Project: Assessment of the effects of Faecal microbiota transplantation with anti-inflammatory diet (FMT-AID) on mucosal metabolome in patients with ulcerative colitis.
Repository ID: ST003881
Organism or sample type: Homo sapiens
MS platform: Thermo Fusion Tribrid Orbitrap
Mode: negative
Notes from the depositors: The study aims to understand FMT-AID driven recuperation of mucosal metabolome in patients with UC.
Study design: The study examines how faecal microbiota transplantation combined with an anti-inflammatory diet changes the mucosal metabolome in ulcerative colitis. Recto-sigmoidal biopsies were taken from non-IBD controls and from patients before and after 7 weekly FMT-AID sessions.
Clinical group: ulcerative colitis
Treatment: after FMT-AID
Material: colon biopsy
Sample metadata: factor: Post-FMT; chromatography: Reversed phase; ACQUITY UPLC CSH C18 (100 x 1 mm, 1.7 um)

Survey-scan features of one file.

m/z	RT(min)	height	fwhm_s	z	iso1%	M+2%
114.990	5.78	1.3e4	90	-	-	-
199.899	5.78	1.2e4	133	-	-	-
146.923	5.80	3.5e4	16	-	-	-
518.212	5.80	1.4e4	9	-	-	-
360.178	5.80	1.4e4	16	-	-	-
170.871	5.80	1.3e4	83	-	-	-
446.073	5.80	1.2e4	24	-	-	-
275.032	5.83	1.3e5	10	-	-	-
289.980	5.83	7.7e4	10	-	-	-
142.051	5.83	6.9e4	16	-	-	-
330.168	5.83	4.6e4	9	-	-	-
215.869	5.83	4.3e4	88	-	-	-
248.013	5.83	4.2e4	10	-	-	-
171.066	5.83	4.1e4	12	-	-	-
326.030	5.83	4.1e4	10	-	-	-
148.044	5.83	3.7e4	12	-	-	-
272.977	5.83	3.7e4	10	-	-	-
318.983	5.83	3.4e4	10	-	-	-
162.839	5.83	3.4e4	90	-	-	-
334.977	5.83	3.2e4	10	-	-	-
754.303	5.83	2.3e4	7	-	-	-
259.816	5.83	2.2e4	81	-	-	-
308.954	5.83	1.9e4	12	-	-	-
627.134	5.83	1.8e4	50	-	-	-
284.162	5.83	1.8e4	12	-	-	-
320.013	5.83	1.7e4	10	-	-	-
136.910	5.83	1.6e4	162	-	-	-
250.010	5.83	1.5e4	9	-	-	-
208.935	5.83	1.3e4	64	-	-	-
309.857	5.83	1.3e4	137	-	-	-
197.036	5.83	1.1e4	45	-	-	-
187.061	5.83	1.1e4	14	-	-	-
549.089	5.86	1.3e5	64	1	22	-
871.503	5.86	5.2e4	9	1	43	-
697.282	5.86	2.6e4	10	-	-	-
315.834	5.86	2.3e4	90	-	-	-
192.030	5.86	2.1e4	12	-	-	-
179.057	5.89	1.1e5	7	-	-	-
291.099	5.89	5.5e4	10	-	-	-
222.077	5.89	2.4e4	10	-	-	-
205.936	5.89	2.1e4	128	-	-	-
512.218	5.89	1.9e4	7	-	-	-
125.873	5.89	1.6e4	43	-	-	-
168.991	5.89	1.4e4	167	-	-	-
298.070	5.92	2.1e5	102	-	-	-
438.075	5.92	5.0e4	61	2	33	-
508.206	5.92	4.4e4	7	-	-	-
188.035	5.92	2.1e4	24	-	-	-
256.955	5.92	2.0e4	185	-	-	-
584.379	5.92	1.6e4	7	-	-	-
116.072	5.92	1.5e4	88	-	-	-
190.052	5.95	1.9e5	12	1	14	-
158.082	5.95	1.4e5	12	-	-	-
253.047	5.95	5.2e4	9	-	-	-
590.280	5.95	4.3e4	7	-	-	-
146.923	5.95	3.9e4	10	-	-	-
220.062	5.95	3.2e4	21	-	-	-
136.863	5.95	2.3e4	30	-	-	-
524.940	5.95	2.3e4	139	-	-	-
577.264	5.95	2.0e4	7	-	-	-
206.046	5.95	1.4e4	17	-	-	-
160.040	5.98	9.5e4	7	-	-	-
204.030	5.98	6.2e4	7	-	-	-
171.947	5.98	4.5e4	90	-	-	-
524.201	5.98	3.5e4	10	-	-	-
681.286	5.98	3.0e4	10	-	-	-
320.052	5.98	2.2e4	81	-	-	-
260.104	5.98	2.0e4	10	-	-	-
238.913	5.98	1.4e4	111	-	-	-
176.960	5.98	1.2e4	81	-	-	-
515.284	6.01	1.8e5	10	1	20	-
307.891	6.01	4.1e4	156	-	-	-
656.364	6.01	3.5e4	9	-	-	-
325.863	6.01	3.3e4	88	-	-	-
227.895	6.01	3.3e4	149	-	-	-
587.031	6.01	2.5e4	156	-	-	-
583.272	6.01	2.2e4	7	-	-	-
254.917	6.01	2.1e4	81	-	-	-
357.215	6.01	1.6e4	10	-	-	-
83.931	6.01	1.1e4	90	-	-	-
158.893	6.01	1.1e4	125	-	-	-
229.874	6.04	7.7e4	146	-	-	-
371.902	6.04	5.9e4	90	-	-	-
257.819	6.04	5.7e4	83	-	-	-
119.907	6.04	5.2e4	88	-	-	-
219.845	6.04	4.9e4	47	-	-	-
265.851	6.04	4.6e4	88	-	-	-
648.301	6.04	3.8e4	9	-	-	-
267.848	6.04	3.2e4	87	-	-	-
221.843	6.04	3.2e4	50	-	-	-
522.185	6.04	2.8e4	7	-	-	-
289.886	6.04	2.4e4	59	-	-	-
165.894	6.04	2.2e4	88	-	-	-
350.136	6.04	2.1e4	14	-	-	-
299.073	6.04	1.9e4	106	-	-	-
143.935	6.04	1.7e4	151	-	-	-
317.831	6.04	1.7e4	88	-	-	-
201.889	6.04	1.4e4	85	-	-	-
588.111	6.06	1.7e5	54	1	20	-
146.923	6.06	4.1e4	12	-	-	-
135.902	6.06	3.5e4	158	-	-	-
342.167	6.06	1.8e4	9	-	-	-
472.242	6.06	1.8e4	16	-	-	-
701.421	6.06	1.4e4	10	-	-	-
410.157	6.09	2.3e5	9	1	20	-
484.203	6.09	2.9e4	7	-	-	-
136.863	6.09	2.5e4	14	-	-	-
478.145	6.09	2.3e4	7	-	-	-
609.217	6.09	1.7e4	7	-	-	-
281.112	6.12	2.3e5	7	-	-	-
93.034	6.12	1.8e5	9	-	-	-
138.056	6.12	1.5e5	9	-	-	-
265.953	6.12	9.6e4	9	-	-	-
735.333	6.12	4.2e4	9	1	33	-
236.950	6.12	4.2e4	7	-	-	-
349.100	6.12	3.5e4	5	-	-	-
182.046	6.12	2.9e4	10	-	-	-
356.183	6.12	2.1e4	10	-	-	-
608.081	6.12	1.4e4	174	-	-	-
215.083	6.15	8.5e4	7	-	-	-
146.939	6.18	1.3e5	197	-	-	-
529.264	6.18	3.1e4	10	-	-	-
336.121	6.18	1.9e4	7	-	-	-
660.276	6.18	1.4e4	9	-	-	-
174.951	6.18	1.4e4	244	-	-	-
209.067	6.18	1.4e4	110	-	-	-
122.894	6.18	1.2e4	54	-	-	-
255.822	6.21	5.4e4	48	-	-	-
134.866	6.21	3.8e4	87	-	-	-
261.851	6.21	3.5e4	161	-	-	-
177.903	6.21	3.2e4	47	-	-	-
130.984	6.21	2.8e4	263	-	-	-
394.891	6.21	2.3e4	95	-	-	-
442.279	6.21	2.2e4	12	-	-	-
806.371	6.21	1.6e4	7	-	-	-
446.907	6.21	1.3e4	81	-	-	-
451.214	6.21	1.2e4	9	-	-	-
223.909	6.21	1.2e4	36	-	-	-
490.074	6.21	1.1e4	42	-	-	-
326.039	6.21	1.1e4	21	-	-	-
132.868	6.24	1.1e5	85	-	-	-
102.949	6.24	3.3e4	177	-	-	-
138.980	6.24	3.2e4	140	-	-	-
375.878	6.24	2.6e4	94	-	-	-
213.915	6.24	2.0e4	118	-	-	-
237.908	6.24	1.8e4	174	-	-	-
613.333	6.24	1.5e4	7	-	-	-
190.000	6.24	1.2e4	9	-	-	-
333.939	6.24	1.2e4	62	-	-	-
289.065	6.27	9.4e4	10	1	15	-
283.903	6.27	2.9e4	156	-	-	-
189.077	6.27	2.2e4	17	-	-	-
320.887	6.27	1.5e4	147	-	-	-
175.969	6.27	1.3e4	118	-	-	-
558.066	6.27	1.3e4	132	-	-	-
330.900	6.27	1.2e4	117	-	-	-
231.932	6.30	1.4e5	307	-	-	-
303.914	6.30	7.1e4	144	-	-	-
263.009	6.30	4.7e4	194	-	-	-
103.920	6.30	4.4e4	158	-	-	-
353.896	6.30	3.8e4	135	-	-	-
489.572	6.30	2.6e4	163	-	-	-
94.925	6.30	1.5e4	106	-	-	-
500.310	6.30	1.4e4	9	-	-	-
356.831	6.30	1.2e4	132	-	-	-
617.960	6.30	1.1e4	88	-	-	-
416.137	6.32	4.8e4	12	-	-	-
157.012	6.32	4.5e4	151	-	-	-
166.924	6.32	3.1e4	104	-	-	-
91.005	6.32	2.7e4	35	-	-	-
295.140	6.32	2.6e4	7	-	-	-
207.051	6.32	2.5e4	78	-	-	-
652.083	6.32	1.9e4	136	-	-	-
386.123	6.32	1.5e4	9	-	-	-
439.889	6.32	1.4e4	75	-	-	-
484.124	6.32	1.3e4	7	-	-	-
700.380	6.32	1.3e4	14	-	-	-
388.066	6.35	8.2e4	205	-	-	-
651.312	6.35	6.1e4	9	-	-	-
238.932	6.35	2.9e4	83	-	-	-
216.854	6.35	2.9e4	127	-	-	-
93.008	6.35	2.8e4	73	-	-	-
273.002	6.35	2.4e4	171	-	-	-
384.126	6.35	2.2e4	10	-	-	-
411.145	6.35	2.0e4	10	-	-	-
275.919	6.35	1.7e4	151	-	-	-
188.933	6.35	1.6e4	165	-	-	-
418.134	6.35	1.6e4	9	-	-	-
263.140	6.35	1.6e4	10	-	-	-
486.221	6.35	1.5e4	7	-	-	-
207.015	6.35	1.5e4	132	-	-	-
424.095	6.35	1.4e4	12	-	-	-
443.866	6.35	1.3e4	73	-	-	-
252.904	6.35	1.2e4	83	-	-	-
164.927	6.38	9.9e4	115	-	-	-
233.931	6.38	6.1e4	154	-	-	-
378.169	6.38	5.2e4	7	-	-	-
201.906	6.38	3.4e4	87	-	-	-
174.887	6.38	2.9e4	114	-	-	-
92.928	6.38	2.3e4	88	-	-	-
